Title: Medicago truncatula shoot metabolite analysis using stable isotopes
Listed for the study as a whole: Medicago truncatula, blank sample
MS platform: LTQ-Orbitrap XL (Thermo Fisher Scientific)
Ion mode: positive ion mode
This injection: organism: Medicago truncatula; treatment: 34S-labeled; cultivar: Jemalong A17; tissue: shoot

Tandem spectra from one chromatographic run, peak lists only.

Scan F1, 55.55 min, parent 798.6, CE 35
[261.4, 4%], [335.4, 16%], [341.4, 20%], [517.5, 1%], [519.4, 74%], [520.4, 21%], [521.4, 6%], [601.5, 26%], [619.4, 100%], [711.7, 1%], [737.2, 1%], [762.3, 2%], [763.5, 6%], [778.9, 2%], [779.7, 2%], [780.6, 2%], [781.5, 3%]

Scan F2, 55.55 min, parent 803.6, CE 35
[519.4, 100%], [525.5, 34%], [740.6, 1%], [785.4, 1%]

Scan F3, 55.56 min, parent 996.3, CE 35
[281.2, 20%], [325.1, 23%], [341.1, 38%], [355.2, 46%], [371.1, 41%], [429.1, 79%], [444.3, 27%], [445.1, 56%], [519.1, 31%], [670.1, 22%], [684.7, 22%], [687.5, 31%], [697.0, 20%], [699.8, 24%], [713.6, 21%], [717.0, 35%], [765.6, 21%], [847.7, 22%], [878.2, 29%], [881.9, 25%], [910.0, 25%], [921.9, 30%], [935.5, 40%], [937.7, 34%], [938.8, 21%], [949.8, 78%], [977.7, 100%], [978.6, 65%]

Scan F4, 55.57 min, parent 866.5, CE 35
[307.2, 6%], [359.2, 5%], [523.4, 5%], [572.6, 4%], [583.5, 10%], [586.1, 9%], [591.5, 5%], [609.3, 11%], [611.5, 8%], [617.7, 5%], [637.7, 10%], [639.2, 5%], [640.0, 8%], [643.8, 4%], [679.3, 5%], [693.3, 8%], [709.8, 5%], [719.5, 6%], [721.7, 4%], [758.6, 12%], [780.5, 100%], [781.6, 40%], [790.9, 5%], [807.4, 13%], [819.6, 9%], [820.4, 7%], [847.7, 33%], [848.8, 16%]

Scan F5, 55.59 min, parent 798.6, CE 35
[261.3, 3%], [335.3, 18%], [341.4, 20%], [497.2, 1%], [517.1, 1%], [517.8, 1%], [519.4, 92%], [520.4, 25%], [521.5, 6%], [522.5, 2%], [523.5, 1%], [601.5, 23%], [619.3, 100%], [711.0, 1%], [727.2, 1%], [752.6, 2%], [753.5, 1%], [761.7, 2%], [762.7, 2%], [763.6, 5%], [778.5, 1%], [779.2, 2%], [780.0, 2%], [780.7, 2%], [781.5, 2%]

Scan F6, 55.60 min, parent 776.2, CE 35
[281.1, 23%], [355.3, 12%], [371.0, 13%], [413.5, 10%], [429.1, 24%], [445.0, 14%], [483.0, 13%], [497.4, 18%], [502.9, 20%], [519.4, 32%], [520.4, 11%], [547.5, 12%], [597.7, 10%], [613.6, 100%], [614.7, 15%], [632.8, 39%], [633.7, 19%], [649.7, 12%], [675.5, 13%], [686.0, 11%], [713.6, 18%], [715.6, 18%], [716.5, 10%], [717.7, 23%], [721.6, 14%], [740.7, 65%], [757.7, 68%], [758.4, 18%]

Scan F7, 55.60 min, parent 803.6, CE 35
[519.4, 100%], [520.5, 2%], [525.5, 35%], [526.5, 1%], [740.4, 1%], [785.4, 2%]

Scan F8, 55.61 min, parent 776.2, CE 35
[282.2, 16%], [325.3, 15%], [381.2, 18%], [429.1, 22%], [430.3, 21%], [444.7, 12%], [485.9, 14%], [493.4, 33%], [497.4, 20%], [503.6, 27%], [504.2, 25%], [519.0, 22%], [519.7, 27%], [520.5, 29%], [521.6, 27%], [523.0, 13%], [525.4, 37%], [576.0, 12%], [605.6, 22%], [613.5, 31%], [614.6, 81%], [633.6, 100%], [634.7, 34%], [716.8, 16%], [741.0, 35%], [741.6, 58%], [758.5, 15%], [759.4, 27%]

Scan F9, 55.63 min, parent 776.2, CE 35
[249.2, 4%], [251.1, 3%], [265.2, 3%], [267.0, 10%], [281.1, 52%], [297.1, 12%], [298.9, 8%], [325.3, 3%], [341.0, 14%], [355.2, 22%], [371.0, 37%], [388.6, 6%], [429.1, 43%], [445.0, 32%], [502.4, 9%], [503.0, 60%], [504.0, 4%], [519.0, 18%], [613.6, 10%], [614.6, 3%], [631.7, 5%], [632.6, 5%], [633.6, 6%], [715.7, 3%], [724.7, 3%], [740.6, 100%], [741.7, 5%], [757.5, 8%]

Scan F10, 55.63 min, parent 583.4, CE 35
[221.3, 10%], [251.2, 10%], [261.3, 12%], [289.4, 10%], [311.4, 13%], [331.4, 9%], [341.2, 12%], [365.5, 11%], [377.4, 15%], [385.5, 14%], [391.4, 14%], [397.5, 16%], [409.3, 12%], [411.4, 11%], [415.5, 20%], [429.3, 12%], [431.4, 10%], [443.4, 11%], [477.5, 11%], [483.5, 13%], [491.5, 21%], [507.4, 12%], [523.5, 14%], [525.4, 19%], [541.6, 16%], [547.5, 9%], [564.9, 11%], [565.5, 100%]

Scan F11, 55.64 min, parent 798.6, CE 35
[243.1, 1%], [335.3, 2%], [507.6, 1%], [519.4, 77%], [520.4, 100%], [521.5, 8%], [522.6, 2%], [599.7, 3%], [619.5, 2%], [635.8, 1%], [710.5, 2%], [713.4, 1%], [724.6, 1%], [738.2, 1%], [740.6, 1%], [753.5, 2%], [754.7, 2%], [780.8, 3%], [781.6, 1%]

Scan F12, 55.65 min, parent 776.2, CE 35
[281.1, 11%], [282.2, 23%], [349.3, 14%], [371.3, 14%], [372.0, 12%], [385.5, 10%], [465.5, 13%], [487.2, 11%], [493.5, 31%], [497.7, 17%], [503.2, 11%], [504.0, 26%], [519.5, 15%], [520.6, 10%], [521.4, 13%], [531.6, 11%], [587.3, 11%], [594.4, 14%], [614.5, 69%], [615.5, 13%], [633.8, 100%], [634.7, 22%], [635.7, 12%], [647.5, 10%], [741.3, 54%], [741.9, 41%], [758.8, 45%], [759.7, 43%]

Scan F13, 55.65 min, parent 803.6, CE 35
[519.4, 100%], [520.3, 3%], [525.4, 31%], [526.3, 1%], [641.6, 1%], [729.5, 1%], [743.7, 1%], [785.8, 1%]

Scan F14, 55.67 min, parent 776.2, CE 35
[249.0, 4%], [251.1, 4%], [265.2, 4%], [267.2, 14%], [281.1, 55%], [297.0, 16%], [298.8, 9%], [325.1, 4%], [341.1, 14%], [355.2, 30%], [358.7, 3%], [371.0, 47%], [388.7, 8%], [429.1, 54%], [445.0, 35%], [502.3, 10%], [503.0, 74%], [519.0, 26%], [613.6, 14%], [614.6, 5%], [631.6, 3%], [632.6, 7%], [633.7, 7%], [724.5, 6%], [739.8, 16%], [740.6, 100%], [757.6, 5%], [758.5, 3%]

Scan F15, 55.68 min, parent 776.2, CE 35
[267.1, 13%], [281.2, 43%], [371.2, 16%], [372.2, 11%], [388.9, 17%], [430.2, 16%], [463.5, 11%], [493.5, 15%], [499.3, 14%], [503.2, 27%], [504.1, 26%], [519.9, 24%], [521.5, 17%], [523.5, 12%], [571.3, 13%], [604.0, 12%], [614.0, 14%], [614.8, 100%], [633.6, 60%], [634.6, 19%], [635.5, 10%], [717.5, 24%], [718.6, 14%], [731.6, 17%], [740.7, 14%], [741.8, 70%], [758.5, 31%], [759.5, 33%]

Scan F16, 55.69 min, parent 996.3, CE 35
[325.3, 28%], [341.1, 43%], [355.0, 88%], [358.9, 31%], [371.1, 100%], [405.1, 22%], [429.1, 31%], [445.0, 86%], [499.6, 20%], [519.2, 56%], [608.5, 21%], [641.3, 16%], [701.1, 17%], [713.4, 17%], [715.6, 37%], [719.0, 27%], [773.6, 17%], [788.7, 20%], [807.7, 16%], [827.0, 18%], [869.7, 47%], [881.8, 18%], [897.1, 18%], [931.3, 23%], [935.5, 33%], [938.1, 31%], [949.6, 42%], [977.6, 33%]

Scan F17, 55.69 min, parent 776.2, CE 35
[283.3, 27%], [298.8, 23%], [352.8, 23%], [371.3, 47%], [428.9, 21%], [431.1, 60%], [449.3, 42%], [482.9, 26%], [493.4, 67%], [498.7, 34%], [505.1, 39%], [519.7, 22%], [520.9, 55%], [521.8, 31%], [526.5, 37%], [533.7, 24%], [549.5, 22%], [588.4, 31%], [610.6, 38%], [616.7, 21%], [634.6, 66%], [635.7, 36%], [637.3, 27%], [714.4, 23%], [717.6, 46%], [742.7, 65%], [759.6, 100%], [760.6, 64%]

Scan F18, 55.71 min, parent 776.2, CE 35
[249.2, 6%], [251.1, 4%], [265.1, 4%], [267.1, 11%], [281.2, 60%], [297.0, 15%], [298.7, 10%], [325.1, 4%], [341.1, 16%], [355.2, 28%], [371.0, 45%], [388.8, 10%], [429.0, 49%], [445.0, 39%], [502.9, 87%], [518.3, 3%], [519.0, 22%], [613.5, 10%], [614.5, 3%], [631.7, 4%], [632.7, 3%], [633.6, 8%], [634.6, 3%], [739.8, 15%], [740.6, 100%], [741.6, 3%], [756.6, 4%], [757.4, 7%]

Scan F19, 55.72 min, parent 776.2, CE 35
[281.1, 17%], [282.3, 22%], [429.1, 16%], [430.2, 25%], [445.9, 20%], [451.2, 16%], [465.5, 20%], [485.1, 12%], [493.5, 21%], [498.2, 23%], [503.8, 34%], [519.6, 28%], [521.0, 27%], [525.6, 13%], [576.4, 20%], [605.3, 17%], [614.6, 52%], [633.6, 100%], [634.7, 62%], [679.5, 14%], [692.2, 12%], [716.7, 25%], [717.7, 29%], [719.7, 12%], [733.6, 13%], [741.6, 55%], [758.5, 56%], [759.6, 30%]

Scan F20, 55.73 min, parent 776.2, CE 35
[281.2, 27%], [283.0, 19%], [311.4, 17%], [341.2, 16%], [431.2, 30%], [451.3, 19%], [459.5, 22%], [493.2, 33%], [504.1, 22%], [505.2, 17%], [519.5, 20%], [520.7, 18%], [565.7, 17%], [569.5, 18%], [615.1, 23%], [634.7, 100%], [635.7, 27%], [647.6, 19%], [649.3, 19%], [663.6, 16%], [665.5, 18%], [691.6, 19%], [717.4, 28%], [719.6, 18%], [741.9, 27%], [742.8, 91%], [759.6, 79%], [760.7, 45%]

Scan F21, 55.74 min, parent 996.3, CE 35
[341.1, 40%], [355.2, 52%], [371.1, 90%], [429.1, 59%], [441.5, 17%], [445.0, 73%], [587.4, 17%], [649.9, 25%], [683.5, 24%], [685.6, 25%], [700.4, 54%], [717.5, 25%], [739.6, 26%], [747.1, 20%], [827.8, 51%], [868.9, 33%], [883.4, 19%], [906.7, 17%], [909.3, 18%], [910.5, 31%], [915.2, 20%], [935.5, 35%], [949.8, 45%], [951.8, 23%], [953.1, 26%], [963.7, 25%], [977.6, 100%], [978.8, 38%]

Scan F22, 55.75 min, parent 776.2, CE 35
[249.1, 4%], [251.1, 5%], [265.2, 6%], [267.0, 12%], [281.1, 65%], [297.1, 15%], [298.4, 5%], [341.1, 17%], [355.1, 26%], [371.1, 43%], [388.7, 7%], [429.0, 43%], [445.0, 37%], [502.9, 79%], [504.0, 7%], [518.9, 24%], [520.0, 4%], [613.5, 11%], [614.7, 4%], [632.6, 6%], [633.7, 6%], [724.5, 5%], [739.8, 17%], [740.6, 100%], [741.8, 8%], [756.5, 4%], [757.4, 5%], [758.5, 6%]

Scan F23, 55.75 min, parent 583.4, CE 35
[209.3, 14%], [221.3, 14%], [223.3, 12%], [261.2, 15%], [283.3, 15%], [299.4, 12%], [311.3, 19%], [349.4, 12%], [365.4, 17%], [375.4, 11%], [385.4, 13%], [391.4, 17%], [393.3, 12%], [397.3, 17%], [405.5, 15%], [415.3, 31%], [429.4, 13%], [431.5, 13%], [443.5, 12%], [463.5, 13%], [483.6, 14%], [491.5, 25%], [507.5, 15%], [509.5, 13%], [523.4, 11%], [525.6, 19%], [541.4, 29%], [565.4, 100%]

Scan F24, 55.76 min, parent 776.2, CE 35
[250.9, 14%], [267.1, 15%], [281.2, 33%], [282.3, 14%], [356.1, 15%], [370.9, 16%], [372.0, 22%], [445.9, 13%], [493.5, 21%], [503.1, 29%], [503.9, 21%], [519.7, 22%], [521.7, 24%], [603.5, 14%], [604.1, 16%], [614.6, 67%], [633.5, 100%], [634.7, 45%], [635.7, 14%], [646.7, 17%], [703.6, 14%], [713.6, 19%], [716.9, 21%], [719.7, 13%], [740.8, 14%], [741.6, 97%], [758.7, 18%], [759.7, 39%]

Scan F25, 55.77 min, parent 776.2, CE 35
[281.2, 34%], [282.3, 15%], [295.2, 20%], [429.8, 27%], [447.0, 20%], [451.5, 17%], [465.4, 30%], [490.5, 16%], [493.6, 31%], [498.4, 19%], [502.8, 16%], [505.1, 20%], [521.4, 33%], [525.6, 19%], [610.6, 48%], [633.8, 26%], [634.7, 100%], [659.5, 19%], [675.4, 18%], [709.4, 18%], [715.4, 23%], [717.8, 34%], [718.9, 37%], [731.6, 17%], [742.2, 30%], [742.9, 54%], [759.6, 65%], [760.5, 17%]

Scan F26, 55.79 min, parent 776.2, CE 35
[249.1, 4%], [265.0, 4%], [267.1, 10%], [281.2, 61%], [297.0, 12%], [298.8, 10%], [325.1, 3%], [341.2, 16%], [355.1, 27%], [358.7, 3%], [371.1, 43%], [388.7, 6%], [429.1, 52%], [445.0, 39%], [502.4, 10%], [503.0, 71%], [518.4, 5%], [519.1, 19%], [613.5, 10%], [614.6, 4%], [631.6, 5%], [632.6, 7%], [633.7, 8%], [739.9, 18%], [740.7, 100%], [741.7, 5%], [756.5, 3%], [757.6, 10%]

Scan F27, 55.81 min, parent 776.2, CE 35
[281.3, 36%], [299.0, 16%], [372.3, 41%], [430.3, 21%], [446.0, 29%], [466.6, 25%], [493.7, 18%], [504.1, 67%], [519.2, 23%], [520.7, 50%], [547.4, 30%], [613.8, 34%], [614.6, 33%], [633.8, 100%], [634.7, 44%], [689.7, 23%], [692.5, 16%], [713.6, 27%], [716.1, 16%], [716.7, 34%], [717.6, 20%], [729.7, 37%], [732.9, 20%], [740.6, 44%], [741.8, 92%], [744.8, 23%], [758.8, 44%], [759.6, 71%]

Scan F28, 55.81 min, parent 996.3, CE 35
[281.2, 27%], [341.1, 40%], [355.0, 50%], [371.1, 62%], [429.0, 91%], [445.1, 32%], [636.9, 24%], [686.5, 27%], [697.6, 31%], [699.6, 26%], [704.4, 25%], [713.1, 49%], [717.3, 30%], [718.4, 36%], [739.6, 40%], [741.7, 23%], [812.7, 22%], [827.6, 29%], [869.6, 31%], [910.4, 26%], [911.5, 23%], [920.4, 31%], [936.3, 48%], [937.7, 29%], [946.0, 34%], [949.8, 49%], [959.6, 22%], [977.8, 100%]

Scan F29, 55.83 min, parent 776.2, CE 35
[251.2, 6%], [265.3, 6%], [267.2, 15%], [281.2, 67%], [297.1, 12%], [298.8, 10%], [325.1, 6%], [341.2, 17%], [355.1, 30%], [371.0, 54%], [388.7, 6%], [429.2, 60%], [445.0, 39%], [502.4, 11%], [503.1, 82%], [504.1, 4%], [519.0, 25%], [613.6, 10%], [614.6, 5%], [631.8, 6%], [632.7, 15%], [633.7, 16%], [634.6, 5%], [739.9, 26%], [740.7, 100%], [741.9, 6%], [756.7, 8%], [757.7, 9%]

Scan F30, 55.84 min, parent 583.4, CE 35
[181.2, 12%], [247.2, 12%], [261.3, 14%], [283.4, 13%], [287.4, 11%], [291.4, 10%], [311.2, 12%], [325.4, 11%], [349.3, 11%], [351.3, 11%], [359.3, 12%], [363.4, 11%], [365.3, 11%], [375.4, 19%], [377.4, 12%], [385.2, 15%], [391.4, 15%], [411.4, 11%], [415.4, 37%], [429.4, 10%], [443.4, 19%], [483.5, 17%], [491.5, 28%], [495.3, 11%], [523.5, 14%], [525.4, 18%], [541.6, 14%], [565.5, 100%]

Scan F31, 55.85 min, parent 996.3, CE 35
[326.9, 39%], [341.1, 43%], [355.2, 93%], [371.0, 100%], [412.4, 25%], [429.1, 39%], [445.0, 68%], [543.4, 50%], [627.7, 24%], [641.2, 30%], [668.7, 25%], [671.6, 29%], [683.5, 28%], [685.9, 23%], [711.7, 36%], [717.4, 42%], [739.7, 27%], [823.8, 43%], [827.4, 47%], [895.4, 41%], [907.6, 48%], [910.0, 27%], [910.6, 25%], [920.6, 27%], [938.0, 30%], [960.1, 35%], [977.7, 78%], [978.4, 66%]

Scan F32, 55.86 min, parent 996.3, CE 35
[342.1, 39%], [355.4, 49%], [356.1, 25%], [370.9, 100%], [372.0, 71%], [444.7, 47%], [504.1, 22%], [547.4, 19%], [642.9, 20%], [651.3, 35%], [667.7, 53%], [687.2, 64%], [702.3, 39%], [703.6, 47%], [705.3, 20%], [712.8, 27%], [713.6, 43%], [796.2, 17%], [801.4, 26%], [811.3, 17%], [897.6, 23%], [912.5, 18%], [937.9, 48%], [939.8, 21%], [950.6, 20%], [974.9, 22%], [979.0, 56%], [979.9, 41%]

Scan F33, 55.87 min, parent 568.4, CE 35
[173.2, 5%], [184.9, 5%], [187.2, 8%], [197.2, 8%], [209.2, 8%], [265.2, 6%], [281.4, 8%], [282.4, 7%], [283.4, 9%], [309.5, 5%], [310.4, 9%], [311.2, 5%], [337.4, 6%], [338.3, 50%], [339.5, 9%], [415.6, 5%], [427.6, 6%], [428.4, 6%], [429.4, 9%], [430.4, 11%], [458.4, 6%], [475.2, 6%], [476.3, 100%], [477.3, 17%], [548.8, 7%], [549.6, 23%], [550.5, 21%], [551.5, 13%]

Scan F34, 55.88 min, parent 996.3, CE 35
[281.3, 34%], [325.2, 59%], [340.8, 62%], [355.1, 91%], [371.1, 100%], [429.1, 91%], [445.0, 91%], [499.6, 38%], [519.4, 33%], [560.7, 57%], [615.5, 43%], [633.2, 54%], [652.5, 42%], [684.6, 45%], [686.5, 32%], [699.6, 32%], [701.7, 41%], [717.5, 40%], [778.7, 56%], [827.2, 32%], [827.9, 64%], [865.7, 41%], [881.9, 40%], [908.7, 42%], [910.7, 62%], [962.9, 37%], [977.8, 93%], [978.8, 35%]

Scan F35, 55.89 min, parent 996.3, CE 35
[341.2, 75%], [342.3, 26%], [355.1, 53%], [356.0, 47%], [371.2, 73%], [372.2, 43%], [429.2, 72%], [445.0, 74%], [446.1, 46%], [503.5, 56%], [518.9, 22%], [685.7, 29%], [687.6, 31%], [701.7, 27%], [713.4, 32%], [718.6, 23%], [719.5, 28%], [780.6, 51%], [840.1, 41%], [871.3, 27%], [896.6, 22%], [936.1, 25%], [936.8, 29%], [937.8, 28%], [951.0, 24%], [952.0, 23%], [978.7, 100%], [979.7, 30%]

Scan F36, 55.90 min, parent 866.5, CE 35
[354.9, 7%], [515.4, 6%], [525.3, 6%], [537.3, 7%], [538.1, 7%], [563.4, 9%], [585.3, 14%], [588.3, 8%], [609.3, 7%], [639.6, 6%], [703.6, 7%], [735.5, 7%], [752.5, 7%], [767.7, 6%], [777.6, 7%], [780.5, 100%], [781.6, 59%], [805.1, 7%], [806.5, 9%], [807.8, 12%], [812.8, 6%], [820.4, 23%], [821.6, 16%], [834.3, 6%], [847.2, 13%], [848.2, 11%], [848.9, 13%], [849.7, 8%]

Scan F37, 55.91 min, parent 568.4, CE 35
[183.2, 6%], [185.2, 6%], [197.2, 10%], [209.2, 8%], [211.3, 6%], [223.2, 6%], [237.2, 6%], [281.3, 7%], [282.4, 10%], [283.4, 7%], [305.2, 6%], [309.4, 9%], [310.5, 9%], [311.5, 7%], [323.4, 7%], [337.5, 10%], [338.3, 51%], [339.3, 6%], [429.4, 10%], [430.5, 13%], [458.3, 6%], [475.6, 21%], [476.3, 100%], [477.4, 8%], [548.5, 7%], [549.5, 22%], [550.5, 22%], [551.4, 8%]

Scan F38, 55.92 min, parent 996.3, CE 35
[281.3, 38%], [325.2, 44%], [341.0, 24%], [355.2, 91%], [370.5, 22%], [371.2, 60%], [391.1, 18%], [429.0, 81%], [445.1, 91%], [518.9, 25%], [673.5, 40%], [683.7, 23%], [684.7, 24%], [700.4, 29%], [701.5, 40%], [717.0, 22%], [739.7, 22%], [763.8, 26%], [767.6, 19%], [779.5, 24%], [827.7, 25%], [832.7, 20%], [836.9, 24%], [910.6, 38%], [931.7, 22%], [935.4, 18%], [977.5, 100%], [978.7, 36%]

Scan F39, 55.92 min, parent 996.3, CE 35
[325.2, 35%], [341.9, 54%], [355.3, 24%], [371.1, 66%], [428.9, 28%], [445.2, 100%], [446.1, 44%], [519.5, 21%], [609.5, 44%], [655.4, 26%], [687.5, 30%], [700.1, 48%], [701.6, 28%], [713.4, 33%], [715.6, 27%], [799.6, 25%], [800.8, 21%], [808.8, 19%], [829.2, 36%], [855.1, 20%], [909.7, 24%], [911.6, 33%], [921.5, 39%], [936.7, 39%], [950.8, 26%], [951.7, 46%], [978.8, 37%], [979.8, 27%]

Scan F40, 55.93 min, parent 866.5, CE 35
[480.6, 6%], [537.2, 4%], [569.6, 7%], [583.7, 5%], [585.7, 12%], [587.4, 4%], [608.3, 7%], [609.6, 9%], [610.9, 6%], [613.4, 4%], [617.8, 4%], [621.7, 5%], [639.7, 12%], [682.3, 4%], [686.6, 6%], [706.6, 5%], [708.6, 5%], [714.3, 4%], [743.2, 4%], [753.6, 5%], [780.6, 100%], [781.7, 74%], [793.8, 5%], [805.6, 5%], [821.7, 9%], [830.7, 7%], [847.6, 8%], [848.9, 13%]

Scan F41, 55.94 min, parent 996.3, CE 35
[341.1, 31%], [342.5, 45%], [355.3, 56%], [371.2, 31%], [372.1, 34%], [429.0, 45%], [429.6, 34%], [446.0, 51%], [446.9, 100%], [497.1, 24%], [502.7, 19%], [503.5, 26%], [677.6, 18%], [687.1, 30%], [699.3, 41%], [701.7, 20%], [713.5, 67%], [719.1, 31%], [809.1, 19%], [868.5, 18%], [897.5, 42%], [911.9, 27%], [936.9, 19%], [938.0, 21%], [939.1, 21%], [965.5, 22%], [979.6, 61%], [980.9, 18%]

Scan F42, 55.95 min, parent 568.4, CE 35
[173.1, 5%], [185.1, 6%], [197.2, 8%], [209.3, 8%], [211.2, 6%], [225.3, 5%], [235.2, 6%], [239.3, 6%], [277.3, 7%], [281.4, 6%], [282.4, 7%], [283.3, 5%], [309.3, 9%], [310.4, 6%], [323.3, 5%], [338.2, 57%], [339.4, 9%], [349.4, 6%], [427.3, 6%], [429.4, 6%], [430.4, 9%], [475.6, 11%], [476.3, 100%], [477.4, 14%], [548.9, 7%], [549.5, 20%], [550.6, 20%], [551.6, 8%]

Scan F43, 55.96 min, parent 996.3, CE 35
[281.2, 23%], [325.0, 20%], [341.1, 40%], [355.1, 34%], [363.5, 15%], [371.0, 100%], [429.0, 54%], [445.0, 84%], [518.9, 38%], [611.6, 16%], [658.1, 16%], [665.5, 19%], [685.5, 44%], [717.4, 35%], [737.7, 24%], [779.5, 18%], [791.8, 16%], [827.9, 44%], [853.5, 20%], [907.7, 17%], [910.6, 57%], [911.7, 15%], [935.9, 48%], [937.8, 36%], [952.0, 32%], [977.2, 32%], [978.3, 47%], [979.0, 25%]

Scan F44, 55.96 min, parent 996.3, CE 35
[280.7, 36%], [325.3, 81%], [341.0, 49%], [342.2, 43%], [355.1, 100%], [371.1, 81%], [429.1, 60%], [430.0, 56%], [445.0, 66%], [446.2, 71%], [683.3, 39%], [687.7, 73%], [699.4, 52%], [700.4, 48%], [701.6, 45%], [713.4, 86%], [715.1, 35%], [802.1, 74%], [828.6, 78%], [838.8, 38%], [883.6, 40%], [911.5, 78%], [924.3, 33%], [927.2, 55%], [961.6, 35%], [965.2, 85%], [978.5, 58%], [979.5, 93%]

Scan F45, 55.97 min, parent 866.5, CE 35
[348.0, 6%], [349.3, 6%], [350.5, 5%], [389.2, 6%], [530.6, 4%], [585.5, 12%], [586.3, 13%], [591.3, 5%], [608.7, 10%], [618.8, 5%], [637.6, 8%], [639.6, 4%], [687.7, 5%], [721.4, 5%], [722.5, 7%], [750.4, 8%], [780.5, 100%], [781.6, 61%], [793.8, 6%], [800.7, 5%], [803.0, 5%], [807.7, 5%], [819.8, 7%], [820.9, 14%], [822.7, 4%], [836.6, 6%], [847.6, 30%], [848.6, 24%]

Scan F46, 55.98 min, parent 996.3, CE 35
[324.9, 25%], [343.2, 30%], [355.2, 49%], [371.2, 35%], [444.8, 44%], [447.0, 30%], [569.5, 24%], [575.5, 32%], [637.0, 30%], [673.7, 22%], [685.5, 32%], [687.7, 35%], [701.9, 44%], [713.4, 41%], [716.6, 26%], [717.6, 33%], [718.4, 21%], [719.3, 46%], [811.9, 26%], [837.6, 26%], [845.4, 29%], [867.1, 23%], [912.2, 21%], [938.7, 26%], [939.6, 38%], [953.7, 32%], [979.7, 100%], [980.9, 54%]

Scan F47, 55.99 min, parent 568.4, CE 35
[185.2, 7%], [197.3, 10%], [209.2, 7%], [211.2, 7%], [221.3, 6%], [223.2, 9%], [237.3, 7%], [265.2, 6%], [277.4, 6%], [281.4, 6%], [282.5, 8%], [309.5, 6%], [323.3, 7%], [337.3, 7%], [338.3, 60%], [339.3, 7%], [411.3, 7%], [415.5, 6%], [427.4, 7%], [429.4, 7%], [430.4, 12%], [475.7, 22%], [476.4, 100%], [477.5, 15%], [548.7, 9%], [549.5, 15%], [550.5, 22%], [551.4, 6%]

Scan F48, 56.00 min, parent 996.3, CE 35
[281.1, 12%], [325.2, 20%], [341.0, 15%], [355.1, 27%], [371.0, 100%], [429.1, 26%], [445.1, 71%], [503.3, 11%], [683.4, 10%], [684.8, 14%], [685.7, 16%], [697.6, 10%], [713.5, 9%], [767.9, 10%], [825.4, 13%], [827.3, 23%], [837.7, 11%], [869.5, 16%], [879.7, 11%], [910.4, 21%], [934.3, 12%], [935.7, 23%], [937.7, 16%], [959.8, 13%], [961.2, 10%], [963.7, 13%], [977.4, 16%], [978.8, 31%]

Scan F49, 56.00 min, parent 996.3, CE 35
[325.1, 41%], [326.2, 34%], [341.2, 44%], [355.3, 49%], [371.1, 100%], [429.1, 22%], [430.0, 30%], [445.1, 44%], [503.4, 35%], [519.0, 64%], [557.3, 31%], [654.6, 26%], [669.5, 48%], [687.5, 42%], [698.5, 38%], [713.6, 62%], [718.5, 25%], [719.9, 38%], [739.8, 23%], [795.5, 56%], [807.6, 36%], [826.7, 29%], [867.2, 29%], [911.3, 36%], [912.7, 29%], [964.7, 55%], [978.7, 84%], [979.6, 53%]

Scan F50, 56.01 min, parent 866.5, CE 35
[350.4, 4%], [399.7, 6%], [447.3, 5%], [523.0, 4%], [538.4, 4%], [585.4, 10%], [586.3, 11%], [608.9, 10%], [637.7, 10%], [638.6, 5%], [639.7, 8%], [658.7, 6%], [677.6, 5%], [694.7, 4%], [721.5, 6%], [751.9, 11%], [766.6, 5%], [778.2, 4%], [780.5, 100%], [781.6, 54%], [805.6, 9%], [807.7, 5%], [808.8, 8%], [819.4, 5%], [820.5, 11%], [838.4, 6%], [847.7, 20%], [849.4, 7%]

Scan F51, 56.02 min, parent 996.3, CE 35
[325.3, 47%], [341.1, 49%], [355.1, 86%], [356.3, 39%], [371.1, 51%], [372.3, 32%], [373.2, 53%], [429.2, 56%], [430.0, 25%], [445.0, 49%], [446.2, 33%], [519.1, 30%], [553.2, 24%], [561.3, 23%], [687.2, 64%], [688.7, 30%], [713.6, 81%], [785.1, 31%], [891.6, 27%], [896.6, 42%], [922.8, 30%], [937.6, 87%], [951.4, 37%], [952.3, 26%], [965.5, 26%], [979.7, 100%], [980.7, 78%], [981.3, 25%]
